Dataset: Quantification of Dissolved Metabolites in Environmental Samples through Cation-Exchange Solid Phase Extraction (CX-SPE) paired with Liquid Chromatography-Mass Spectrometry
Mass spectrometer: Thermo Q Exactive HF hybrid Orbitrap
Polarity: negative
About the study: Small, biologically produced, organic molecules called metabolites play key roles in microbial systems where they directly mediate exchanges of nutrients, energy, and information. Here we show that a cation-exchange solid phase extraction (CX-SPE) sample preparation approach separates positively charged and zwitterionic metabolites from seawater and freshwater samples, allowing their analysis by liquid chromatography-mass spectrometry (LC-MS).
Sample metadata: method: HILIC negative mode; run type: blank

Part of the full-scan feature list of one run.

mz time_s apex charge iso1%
198.954 274 4.8e4 - -
183.004 274 4.5e4 - -
61.010 274 3.9e4 - -
94.963 274 3.5e4 - -
173.957 275 1.1e5 - -
288.910 275 5.2e4 - -
265.157 275 4.1e4 - -
254.104 275 3.7e4 - -
116.958 275 3.6e4 - -
167.053 276 1.3e5 - -
119.034 276 5.5e4 - -
94.962 276 4.5e4 - -
78.973 276 4.3e4 - -
166.014 276 4.2e4 - -
208.934 277 2.5e5 - -
420.170 277 4.5e4 - -
61.005 277 4.5e4 - -
326.188 277 4.4e4 - -
261.097 278 1.1e5 - -
127.039 278 4.1e4 - -
170.082 278 3.7e4 - -
111.008 278 3.4e4 - -
194.940 279 5.9e4 - -
211.073 279 5.2e4 - -
215.093 279 4.5e4 - -
117.928 279 4.0e4 - -
88.039 279 3.9e4 - -
74.961 280 3.4e4 - -
93.008 282 1.8e5 - -
108.019 282 1.6e5 - -
76.987 282 1.4e5 - -
174.954 282 8.9e4 - -
98.035 282 8.8e4 - -
108.039 282 7.0e4 - -
76.003 282 5.7e4 - -
147.030 282 5.5e4 - -
138.030 282 5.2e4 - -
121.059 282 4.3e4 - -
157.011 282 4.3e4 - -
185.154 282 4.1e4 - -
151.051 282 4.0e4 - -
115.050 282 3.7e4 - -
111.044 282 3.7e4 - -
111.055 283 2.4e5 - -
65.997 283 2.3e5 - -
108.056 283 1.8e5 - -
123.067 283 1.6e5 - -
97.040 283 1.5e5 - -
111.019 283 1.0e5 - -
84.019 283 8.4e4 - -
94.040 283 7.9e4 - -
110.043 283 6.6e4 - -
139.050 283 5.4e4 - -
227.105 283 4.2e4 - -
101.035 283 3.7e4 - -
135.067 284 1.8e5 - -
173.083 284 1.5e5 - -
167.053 284 1.2e5 - -
135.055 284 1.0e5 - -
160.051 284 9.5e4 - -
148.062 284 8.6e4 - -
158.072 284 7.4e4 - -
158.046 284 7.4e4 - -
230.105 284 6.1e4 - -
201.089 284 5.2e4 - -
140.046 284 5.0e4 - -
237.089 284 4.6e4 - -
176.057 284 4.3e4 - -
269.103 284 4.1e4 - -
180.077 284 4.0e4 - -
199.062 284 4.0e4 - -
136.862 284 3.9e4 - -
379.138 284 3.6e4 - -
93.017 284 3.4e4 - -
122.054 284 3.4e4 - -
90.009 285 2.4e5 - -
95.024 285 2.3e5 - -
138.066 285 2.1e5 - -
149.046 285 1.6e5 - -
116.024 285 1.5e5 - -
121.040 285 1.4e5 - -
67.029 285 1.2e5 - -
109.051 285 1.0e5 - -
61.017 285 8.4e4 - -
228.089 285 7.2e4 - -
122.071 285 7.2e4 - -
119.024 285 6.8e4 - -
179.057 285 5.1e4 - -
93.045 285 4.5e4 - -
252.100 285 4.4e4 - -
94.962 285 4.3e4 - -
149.054 285 4.3e4 - -
148.070 285 4.1e4 - -
207.050 285 3.7e4 - -
131.043 285 3.7e4 - -
94.997 285 3.6e4 - -
104.024 286 1.1e5 - -
229.001 286 8.8e4 - -
307.052 286 4.9e4 - -
146.046 286 4.8e4 - -
112.039 286 4.2e4 - -
200.057 286 3.5e4 - -
113.060 287 4.0e4 - -
122.024 288 1.4e5 - -
127.075 288 4.6e4 - -
61.027 289 6.8e4 - -
271.075 289 3.9e4 - -
229.993 290 4.6e4 - -
78.973 291 4.5e4 - -
193.073 293 4.0e4 - -
200.057 293 4.0e4 - -
83.043 293 4.0e4 - -
90.009 294 1.6e5 - -
225.089 294 1.0e5 - -
119.060 294 9.9e4 - -
117.045 294 7.2e4 - -
142.040 294 6.2e4 - -
162.030 294 3.7e4 - -
162.067 295 1.5e5 - -
313.931 295 1.1e5 - -
61.017 295 8.0e4 - -
140.035 295 5.5e4 - -
187.073 295 4.9e4 - -
151.062 295 4.6e4 - -
172.121 295 4.5e4 - -
285.271 295 4.4e4 - -
150.030 296 3.6e4 - -
110.939 297 4.5e4 - -
61.861 298 6.9e4 - -
281.249 298 6.3e4 - -
190.503 298 5.8e4 - -
248.080 298 4.4e4 - -
236.953 298 3.9e4 - -
288.058 299 6.6e4 - -
178.054 299 4.9e4 - -
126.904 300 2.2e5 - -
334.071 300 5.6e4 - -
312.172 300 5.6e4 - -
221.875 301 1.3e5 - -
61.998 301 7.6e4 - -
444.199 302 6.5e4 - -
93.008 303 2.5e5 - -
175.062 303 2.3e5 - -
159.067 303 2.2e5 - -
69.008 303 2.0e5 - -
172.062 303 1.8e5 - -
116.024 303 1.4e5 - -
202.073 303 1.3e5 - -
91.039 303 5.8e4 - -
251.032 304 1.4e5 - -
227.193 304 1.1e5 - -
215.997 304 7.4e4 - -
186.905 304 7.9e4 - -
390.176 304 4.8e4 - -
159.886 304 4.7e4 - -
249.970 305 1.4e5 - -
473.283 305 8.9e4 - -
134.894 306 7.8e4 - -
61.861 307 2.2e5 - -
227.189 307 1.3e5 - -
274.080 308 1.2e5 - -
337.331 308 9.1e4 - -
358.054 308 7.7e4 - -
101.980 308 6.7e4 - -
293.761 308 5.7e4 - -
183.037 309 2.1e5 - -
479.103 309 7.2e4 - -
88.003 309 5.9e4 - -
339.200 310 1.2e5 - -
275.072 310 9.9e4 - -
61.027 310 7.5e4 - -
515.174 311 1.9e5 - -
161.913 311 1.8e5 - -
304.086 311 1.7e5 - -
231.944 311 1.2e5 - -
339.928 311 9.6e4 - -
61.036 311 7.9e4 - -
223.872 312 1.4e5 - -
215.997 312 1.2e5 - -
394.125 312 9.1e4 - -
94.997 313 5.1e4 - -
112.998 314 1.0e5 - -
260.129 314 5.1e4 - -
175.062 315 2.3e5 - -
172.062 315 1.9e5 - -
198.078 315 1.9e5 - -
202.073 315 1.2e5 - -
161.046 315 1.1e5 - -
190.073 315 1.1e5 - -
135.055 315 1.1e5 - -
134.071 315 9.6e4 - -
165.077 315 7.7e4 - -
164.046 315 6.7e4 - -
93.008 316 1.7e5 - -
390.176 316 1.2e5 - -
201.509 316 7.4e4 - -
313.932 317 1.2e5 - -
107.024 318 2.4e5 - -
108.056 318 2.4e5 - -
138.066 318 2.3e5 - -
